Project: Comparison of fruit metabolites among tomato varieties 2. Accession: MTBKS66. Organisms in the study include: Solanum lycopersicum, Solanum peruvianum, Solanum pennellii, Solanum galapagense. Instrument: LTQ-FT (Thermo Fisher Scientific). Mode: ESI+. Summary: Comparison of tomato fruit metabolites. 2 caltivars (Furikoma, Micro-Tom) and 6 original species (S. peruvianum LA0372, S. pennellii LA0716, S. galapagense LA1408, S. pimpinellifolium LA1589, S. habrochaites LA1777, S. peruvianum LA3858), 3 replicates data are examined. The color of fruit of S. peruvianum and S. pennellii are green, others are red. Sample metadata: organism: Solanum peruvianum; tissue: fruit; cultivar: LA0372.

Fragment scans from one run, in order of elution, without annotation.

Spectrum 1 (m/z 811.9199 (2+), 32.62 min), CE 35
737.4497;999 | 681.0252;444
736.6760;277 | 789.1215;233
680.2112;227 | 1166.5504;143
723.5349;137 | 1165.4969;108
666.7100;104 | 1223.6067;59
1067.5251;59 | 793.8645;53
794.7502;51 | 1066.5466;49
728.6057;40 | 667.5125;36
738.4245;34 | 1164.5688;33

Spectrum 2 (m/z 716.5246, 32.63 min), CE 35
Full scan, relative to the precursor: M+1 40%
575.4317;999

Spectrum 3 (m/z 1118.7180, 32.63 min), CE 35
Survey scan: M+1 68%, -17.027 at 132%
987.6704;999 | 682.4817;677
1005.7805;418 | 663.3191;316
1058.1272;290 | 483.9838;209
795.2914;97 | 555.3873;97

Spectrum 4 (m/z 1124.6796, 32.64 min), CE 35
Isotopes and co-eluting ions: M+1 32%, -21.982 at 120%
1066.6156;999 | 1065.6150;559
1106.6300;278 | 1105.6509;122
995.6880;61 | 994.6763;47
1038.6077;38 | 1096.6621;36
1067.7584;29

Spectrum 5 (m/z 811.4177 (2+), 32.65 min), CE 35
736.9715;999 | 680.4362;493
788.4988;186 | 1165.5823;152
722.9705;142 | 666.4728;119
1164.6353;93 | 793.6771;72
1222.5183;56 | 1066.3903;56
737.9094;42 | 1065.3127;37
1166.6136;32 | 794.4940;28
1221.5651;27 | 308.2634;25
681.4272;25 | 727.9738;24

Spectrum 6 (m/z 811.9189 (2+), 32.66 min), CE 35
737.1529;999 | 680.5869;599
788.8393;201 | 738.0461;181
723.5159;157 | 1166.5137;148
666.9711;116 | 1165.5688;113
794.0964;87 | 681.4728;86
666.2537;65 | 1067.4211;57
1164.4819;56 | 1223.5312;52
1066.4905;48 | 1222.4478;45
789.5164;44 | 729.1650;43

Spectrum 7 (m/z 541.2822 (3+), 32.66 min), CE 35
736.5101;999 | 491.4199;119
509.7485;107 | 525.7184;61
737.3957;40 | 680.0085;39
497.6827;32

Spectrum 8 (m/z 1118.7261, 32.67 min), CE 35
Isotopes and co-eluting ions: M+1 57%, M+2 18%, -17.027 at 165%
545.9532;999 | 792.2441;816
1072.4882;461 | 663.4100;404
1091.7219;387 | 1056.7190;379
574.3529;356

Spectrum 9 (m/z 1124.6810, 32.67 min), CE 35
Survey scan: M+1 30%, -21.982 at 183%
1066.6213;999 | 1106.6650;260
1065.8505;228 | 995.6443;69
1105.8944;39 | 1096.6179;38
1038.6392;36 | 1067.5413;27

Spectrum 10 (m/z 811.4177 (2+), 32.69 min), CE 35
736.8065;999 | 680.4061;632
737.4516;305 | 788.5361;302
1165.5085;202 | 723.2581;142
666.2647;125 | 794.0268;102
1066.4540;93 | 1222.5306;82
1164.5243;80 | 1166.5305;75
728.5889;50 | 722.4854;50
681.4131;49 | 1065.4856;46
727.7841;42 | 793.2830;39

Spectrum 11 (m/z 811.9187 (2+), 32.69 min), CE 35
737.2884;999 | 680.6871;776
789.0085;393 | 736.5910;247
737.9062;233 | 1166.5093;196
723.5624;185 | 667.0029;133
681.5652;126 | 1165.4791;120
1067.6344;102 | 1066.5339;100
666.1804;86 | 722.6707;85
794.1807;85 | 679.7453;82
1223.5447;78 | 1164.8042;75

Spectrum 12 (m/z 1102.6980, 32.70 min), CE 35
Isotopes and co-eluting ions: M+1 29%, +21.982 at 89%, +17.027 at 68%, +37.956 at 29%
666.2477;999 | 665.2831;681
1084.6490;499 | 1044.3354;329
648.2839;227 | 486.2614;200
647.3013;165 | 892.3666;121
485.2445;120 | 607.2966;92
893.3712;77 | 608.3045;75
971.4998;75 | 664.6414;64
339.1878;63 | 1074.5398;61
989.5859;51 | 392.3062;49
